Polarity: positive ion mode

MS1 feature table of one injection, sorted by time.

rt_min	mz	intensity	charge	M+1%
0.93	1049.334	3.5e1	-	-
0.93	631.157	3.1e1	-	-
0.93	427.107	2.7e1	-	-
0.93	619.219	2.4e1	-	-
0.94	645.170	4.7e1	-	-
0.95	797.138	5.3e1	-	-
0.95	739.169	5.1e1	-	-
0.95	1543.355	4.8e1	-	-
0.95	860.119	3.4e1	-	-
0.95	837.124	3.4e1	-	-
0.95	396.044	3.3e1	-	-
0.95	1545.372	3.3e1	-	-
0.95	314.984	3.3e1	-	-
0.95	715.154	2.4e1	-	-
0.95	363.010	2.0e1	-	-
0.95	451.065	1.4e1	-	-
0.96	1201.236	5.6e1	-	-
0.96	134.048	4.2e1	-	-
0.96	861.121	3.3e1	-	-
0.96	836.134	3.1e1	-	-
0.96	457.014	2.5e1	-	-
0.96	143.039	2.0e1	-	-
0.96	965.188	3.9e1	-	-
0.96	519.009	3.6e1	-	-
0.96	1239.196	2.9e1	-	-
0.97	1101.123	2.2e1	-	-
0.98	102.058	1.7e1	-	-
0.99	661.029	3.0e1	-	-
0.99	565.064	2.4e1	-	-
0.99	652.938	2.3e1	-	-
1.00	799.122	1.6e1	-	-
1.01	501.043	2.7e1	-	-
1.01	553.060	2.0e1	-	-
1.01	105.117	1.5e1	-	-
1.01	120.068	1.1e1	-	-
1.01	219.033	1.7e1	-	-
1.02	230.997	2.6e1	-	-
1.02	133.062	1.7e1	-	-
1.02	591.032	1.5e1	-	-
1.02	707.219	1.4e1	-	-
1.02	690.887	1.2e1	-	-
1.03	463.069	2.2e1	-	-
1.03	175.119	1.5e1	-	-
1.03	439.027	1.2e1	-	-
1.03	116.034	1.2e1	-	-
1.03	776.092	1.2e1	-	-
1.03	531.073	1.0e1	-	-
1.04	476.165	2.8e1	-	-
1.04	157.015	2.0e1	-	-
1.04	366.111	1.9e1	-	-
1.04	145.053	1.3e1	-	-
1.04	486.042	8.4e0	-	-
1.06	934.106	9.1e0	-	-
1.07	495.020	3.1e1	-	-
1.08	127.040	2.2e1	-	-
1.09	134.051	2.7e1	-	-
1.10	102.060	1.5e1	-	-
1.10	113.965	1.4e1	-	-
1.11	384.092	1.7e1	-	-
1.11	102.096	1.0e1	-	-
1.12	348.074	1.9e1	-	-
1.12	143.037	1.2e1	-	-
1.12	324.027	1.2e1	-	-
1.12	134.046	2.2e1	-	-
1.12	531.063	1.1e1	-	-
1.13	397.031	9.1e0	-	-
1.14	123.050	4.0e1	-	-
1.14	157.019	3.1e1	-	-
1.14	396.046	2.4e1	-	-
1.14	321.965	1.7e1	-	-
1.14	169.015	1.3e1	-	-
1.14	175.124	1.3e1	-	-
1.15	463.075	1.2e1	-	-
1.16	322.981	1.6e1	-	-
1.17	150.063	1.9e1	-	-
1.17	361.966	1.4e1	-	-
1.17	293.079	9.7e0	-	-
1.18	379.977	1.2e1	-	-
1.18	299.001	1.0e1	-	-
1.18	268.953	2.3e1	-	-
1.19	264.021	2.2e1	-	-
1.19	335.977	2.1e1	-	-
1.21	189.042	1.9e1	-	-
1.23	325.051	5.0e1	-	-
1.23	589.070	1.5e1	-	-
1.23	102.097	1.2e1	-	-
1.23	129.023	4.7e1	-	-
1.23	363.003	4.4e1	-	-
1.23	113.969	1.8e1	-	-
1.24	383.089	4.5e1	-	-
1.24	230.997	3.8e1	-	-
1.24	139.008	3.0e1	-	-
1.24	134.047	1.7e1	-	-
1.24	393.988	1.6e1	-	-
1.24	138.056	1.4e1	-	-
1.24	102.054	1.2e1	-	-
1.25	143.037	2.5e1	-	-
1.25	258.120	1.3e1	-	-
1.26	123.044	2.1e1	-	-
1.26	495.012	1.7e1	-	-
1.26	133.054	1.2e1	-	-
1.26	232.998	1.1e1	-	-
1.26	175.035	1.0e1	-	-
1.27	169.019	1.1e1	-	-
1.27	363.013	1.0e1	-	-
1.28	147.076	1.6e1	-	-
1.28	143.960	9.1e0	-	-
1.29	277.108	5.7e1	-	-
1.29	426.007	1.2e1	-	-
1.30	514.132	4.4e1	-	-
1.30	145.969	9.1e0	-	-
1.31	382.079	4.2e1	-	-
1.32	365.106	3.2e1	-	-
1.33	217.135	4.8e1	-	-
1.33	101.025	1.7e1	-	-
1.34	152.062	4.2e1	-	-
1.34	189.040	2.6e1	-	-
1.34	204.095	9.1e0	-	-
1.34	452.998	9.1e0	-	-
1.34	175.030	1.3e1	-	-
1.34	395.078	8.7e0	-	-
1.35	111.008	1.3e1	-	-
1.35	335.945	9.1e0	-	-
1.37	263.019	5.5e1	-	-
1.37	128.959	1.3e1	-	-
1.39	157.020	3.0e1	-	-
1.40	102.060	1.1e1	-	-
1.40	439.002	1.1e1	-	-
1.40	155.002	9.3e0	-	-
1.40	134.044	2.2e1	-	-
1.41	182.086	8.5e0	-	-
1.42	147.087	1.2e1	-	-
1.42	269.969	1.1e1	-	-
1.42	116.077	9.0e0	-	-
1.44	382.086	2.0e1	-	-
1.44	401.961	9.6e0	-	-
1.45	104.056	3.3e1	-	-
1.45	175.026	2.0e1	-	-
1.47	364.069	8.5e0	-	-
1.49	187.025	3.9e1	-	-
1.49	126.037	1.0e1	-	-
1.50	431.035	1.8e1	-	-
1.51	147.033	3.5e1	-	-
1.51	134.046	1.4e1	-	-
1.51	127.040	1.1e1	-	-
1.51	409.035	3.1e1	-	-
1.51	247.128	3.0e1	-	-
1.51	442.972	2.0e1	-	-
1.51	187.110	1.8e1	-	-
1.52	440.985	5.7e1	-	-
1.52	175.029	4.4e1	-	-
1.52	409.026	3.6e1	-	-
1.52	365.992	1.2e1	-	-
1.53	215.023	3.5e1	-	-
1.53	427.019	1.1e1	-	-
1.54	201.960	1.7e1	-	-
1.55	102.093	1.6e1	-	-
1.55	382.027	1.0e1	-	-
1.56	305.137	9.0e0	-	-
1.56	229.157	5.3e1	-	-
1.56	128.957	1.6e1	-	-
1.57	348.069	3.4e1	-	-
1.57	330.069	9.1e0	-	-
1.58	102.063	1.1e1	-	-
1.58	143.961	1.1e1	-	-
1.58	175.119	1.0e1	-	-
1.62	166.072	3.1e1	-	-
1.62	158.964	2.0e1	-	-
1.62	161.049	9.1e0	-	-
1.62	120.070	9.1e0	-	-
1.62	346.127	9.0e0	-	-
1.63	256.133	3.6e1	1	22
1.64	124.051	1.3e1	-	-
1.68	166.064	2.9e1	-	-
1.70	113.967	2.3e1	-	-
1.70	119.056	1.0e1	-	-
1.71	170.086	2.3e1	-	-
1.71	148.067	2.1e1	-	-
1.71	152.071	9.1e0	-	-
1.72	136.076	1.4e1	-	-
1.73	322.091	2.7e1	-	-
1.73	330.059	1.6e1	-	-
1.73	161.048	9.1e0	-	-
1.75	104.112	1.8e1	-	-
1.75	127.044	1.5e1	-	-
1.75	113.035	1.2e1	-	-
1.76	117.940	9.1e0	-	-
1.78	348.069	3.7e1	-	-
1.78	121.067	1.7e1	-	-
1.79	166.061	4.6e1	-	-
1.81	148.064	1.7e1	-	-
1.81	673.156	1.3e1	-	-
1.81	172.067	1.3e1	-	-
1.81	257.569	1.1e1	-	-
1.82	635.217	2.9e1	-	-
1.82	130.970	1.6e1	-	-
1.82	185.010	1.0e1	-	-
1.83	169.018	3.9e1	-	-
1.83	817.269	1.4e1	-	-
1.85	524.202	2.9e1	-	-
